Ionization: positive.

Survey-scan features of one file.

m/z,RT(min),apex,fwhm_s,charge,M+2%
1094.516,7.16,5.0e1,4,-,-
133.107,7.16,5.0e1,4,-,-
706.390,7.16,3.2e1,3,-,-
488.344,7.16,2.8e1,4,-,-
135.137,7.16,2.1e1,3,-,-
647.181,7.16,1.2e1,4,-,-
119.085,7.16,9.1e0,6,-,-
307.096,7.17,8.5e1,3,-,-
313.270,7.17,2.1e1,4,-,-
147.119,7.17,1.5e1,3,-,-
265.223,7.18,2.5e1,4,-,-
128.952,7.20,4.9e1,3,-,-
598.327,7.20,6.4e1,4,-,-
675.261,7.21,3.3e1,5,-,-
141.963,7.22,6.9e1,7,-,-
112.018,7.22,3.9e1,3,-,-
112.962,7.22,1.6e1,3,-,-
169.974,7.24,2.1e1,9,-,-
662.294,7.24,1.4e1,4,-,-
193.120,7.24,8.1e0,3,-,-
1285.879,7.25,7.3e0,3,-,-
139.986,7.26,1.5e1,5,-,-
130.969,7.28,7.4e1,10,-,-
114.072,7.28,8.1e0,7,-,-
155.990,7.28,6.1e0,6,-,-
110.024,7.29,2.9e1,5,-,-
528.165,7.30,1.1e2,5,-,-
100.504,7.31,1.5e1,4,-,-
1462.382,7.32,8.7e0,3,-,-
199.995,7.33,9.1e0,4,-,-
275.888,7.33,8.1e0,3,-,-
172.001,7.34,2.3e1,9,-,-
126.950,7.34,7.4e0,4,-,-
112.017,7.35,4.8e1,12,-,-
139.026,7.35,7.1e0,4,-,-
184.992,7.36,1.5e1,7,-,-
117.958,7.36,1.3e1,6,-,-
159.958,7.36,1.2e1,3,-,-
114.972,7.37,1.5e1,7,-,-
147.961,7.37,7.1e0,4,-,-
559.264,7.37,2.0e1,3,-,-
112.965,7.37,1.4e1,8,-,-
156.995,7.37,1.2e1,3,-,-
128.956,7.39,8.7e1,22,-,-
186.965,7.40,6.2e1,7,-,-
102.029,7.40,6.8e0,4,-,-
101.509,7.40,4.1e0,4,-,-
112.523,7.41,1.1e1,4,-,-
401.179,7.42,6.3e1,5,-,-
110.021,7.42,2.9e1,13,-,-
115.963,7.42,1.7e1,6,-,-
126.961,7.42,1.3e1,6,-,-
131.969,7.42,8.0e0,3,-,-
109.032,7.42,8.1e0,4,-,-
172.003,7.44,2.1e1,4,-,-
125.965,7.45,6.1e0,3,-,-
111.986,7.46,3.0e1,7,-,-
112.519,7.46,1.1e1,3,-,-
102.095,7.46,9.1e0,3,-,-
172.975,7.46,4.8e0,6,-,-
110.016,7.48,2.9e1,9,-,-
199.976,7.48,4.7e0,7,-,-
187.976,7.49,4.3e0,6,-,-
147.118,7.51,9.7e1,4,-,-
139.028,7.51,8.1e0,5,-,-
107.074,7.51,5.1e0,4,-,-
323.086,7.53,9.2e1,5,-,-
115.971,7.53,2.3e1,5,-,-
180.105,7.53,1.9e1,4,-,-
184.989,7.53,1.3e1,4,-,-
149.959,7.53,1.1e1,5,-,-
159.971,7.54,1.5e1,5,-,-
241.886,7.55,1.4e1,5,-,-
100.503,7.57,2.0e1,3,-,-
114.079,7.57,8.7e0,9,-,-
426.177,7.58,4.4e1,4,-,-
485.084,7.58,9.1e0,4,-,-
489.356,7.59,9.2e1,4,-,-
685.465,7.59,7.5e1,4,-,-
1097.557,7.59,6.9e1,4,-,-
125.095,7.59,2.7e1,3,-,-
364.165,7.59,1.2e1,3,-,-
107.084,7.59,2.4e1,3,-,-
139.996,7.59,1.7e1,5,-,-
818.370,7.59,1.6e1,4,-,-
196.595,7.59,1.0e1,5,-,-
133.106,7.60,6.8e1,5,-,-
165.133,7.60,3.5e1,4,-,-
251.064,7.60,1.4e1,5,-,-
143.971,7.60,1.1e1,4,-,-
123.116,7.61,1.4e1,5,-,-
612.299,7.62,5.3e1,5,-,-
111.518,7.62,1.3e1,6,-,-
112.016,7.64,3.8e1,12,-,-
100.509,7.64,1.9e1,5,-,-
111.982,7.65,1.9e1,8,-,-
465.256,7.65,6.1e0,3,-,-
599.338,7.67,5.3e1,4,-,-
145.924,7.67,5.1e0,4,-,-
309.113,7.68,4.1e1,4,-,-
136.121,7.68,1.4e1,3,-,-
749.308,7.69,1.0e2,3,-,-
480.238,7.69,7.6e1,4,-,-
107.089,7.69,3.1e1,3,-,-
109.096,7.69,2.7e1,4,-,-
1294.552,7.69,1.6e1,2,-,-
720.363,7.69,7.1e0,4,-,-
750.311,7.70,9.2e1,4,-,-
133.105,7.70,8.2e1,4,-,-
273.088,7.70,8.2e1,4,-,-
135.117,7.70,6.8e1,5,-,-
481.254,7.70,5.3e1,3,-,-
105.071,7.70,5.3e1,5,-,-
536.149,7.70,4.2e1,5,-,-
119.089,7.70,8.9e1,5,-,-
268.085,7.70,6.2e1,4,-,-
280.093,7.71,4.5e1,5,-,-
139.985,7.73,2.3e1,4,-,-
117.958,7.73,1.4e1,2,-,-
110.015,7.74,2.8e1,4,-,-
102.091,7.74,9.1e0,5,-,-
169.981,7.75,2.4e1,3,-,-
111.020,7.76,1.1e2,5,-,-
130.971,7.76,8.6e1,45,-,-
141.963,7.76,7.2e1,5,-,-
186.965,7.78,5.7e1,5,-,-
258.888,7.78,1.4e1,4,-,-
171.999,7.79,2.0e1,6,-,-
114.977,7.79,1.8e1,5,-,-
100.014,7.79,5.2e0,5,-,-
199.980,7.79,5.1e0,6,-,-
112.018,7.80,5.3e1,7,-,-
169.977,7.80,2.2e1,3,-,-
115.965,7.80,2.2e1,12,-,-
113.019,7.80,1.2e1,7,-,-
112.517,7.80,9.6e0,7,-,-
113.967,7.81,9.0e1,7,-,-
111.519,7.81,1.3e1,3,-,-
128.955,7.82,8.4e1,14,-,-
110.020,7.84,3.4e1,15,-,-
131.983,7.85,4.1e0,4,-,-
144.993,7.86,4.9e0,5,-,-
141.962,7.88,7.4e1,5,-,-
112.015,7.88,7.3e1,4,-,-
127.970,7.89,1.1e1,3,-,-
141.966,7.90,8.7e1,9,-,-
524.271,7.90,3.8e1,3,-,-
111.983,7.90,3.3e1,5,-,-
100.512,7.90,1.8e1,3,-,-
157.999,7.91,5.2e0,5,-,-
138.971,7.91,4.4e0,5,-,-
684.260,7.93,3.9e1,4,-,-
608.312,7.94,8.1e1,4,-,-
283.243,7.95,1.1e2,4,-,-
1222.567,7.95,3.7e1,2,-,-
154.994,7.95,2.9e1,8,-,-
100.505,7.95,2.1e1,5,-,-
697.259,7.95,1.2e1,5,-,-
427.274,7.95,5.1e0,4,-,-
513.293,7.96,7.3e1,3,-,-
112.017,7.96,4.6e1,4,-,-
757.167,7.96,5.1e0,5,-,-
112.521,7.97,1.1e1,3,-,-
447.257,7.99,9.1e0,5,-,-
139.020,7.99,7.1e0,5,-,-
110.017,8.00,2.9e1,4,-,-
112.961,8.00,1.9e1,3,-,-
241.880,8.00,1.4e1,5,-,-
149.957,8.01,7.1e0,5,-,-
142.961,8.02,6.1e0,3,-,-
113.966,8.02,9.7e1,40,-,-
130.967,8.02,7.4e1,7,-,-
143.969,8.02,1.9e1,6,-,-
303.902,8.02,9.9e0,4,-,-
110.523,8.02,8.1e0,11,-,-
144.995,8.02,6.1e0,3,-,-
127.044,8.02,3.0e0,4,-,-
141.962,8.04,7.6e1,5,-,-
100.509,8.04,3.0e1,11,-,-
149.953,8.04,1.2e1,8,-,-
113.024,8.04,1.0e1,4,-,-
115.967,8.05,2.9e1,13,-,-
139.992,8.05,2.8e1,4,-,-
145.940,8.05,1.9e1,5,-,-
186.966,8.06,5.8e1,4,-,-
880.321,8.06,1.3e1,3,-,-
128.955,8.07,8.4e1,10,-,-
112.019,8.08,5.4e1,4,-,-
301.261,8.08,3.5e1,3,-,-
531.292,8.08,8.1e0,4,-,-
154.997,8.09,2.7e1,4,-,-
100.007,8.10,6.1e0,12,-,-
485.304,8.10,6.1e0,4,-,-
114.075,8.11,9.5e0,4,-,-
158.003,8.11,7.1e0,5,-,-
141.965,8.12,7.8e1,21,-,-
139.995,8.13,2.8e1,4,-,-
184.995,8.13,2.1e1,7,-,-
138.990,8.13,6.1e0,4,-,-
114.968,8.14,1.4e1,8,-,-
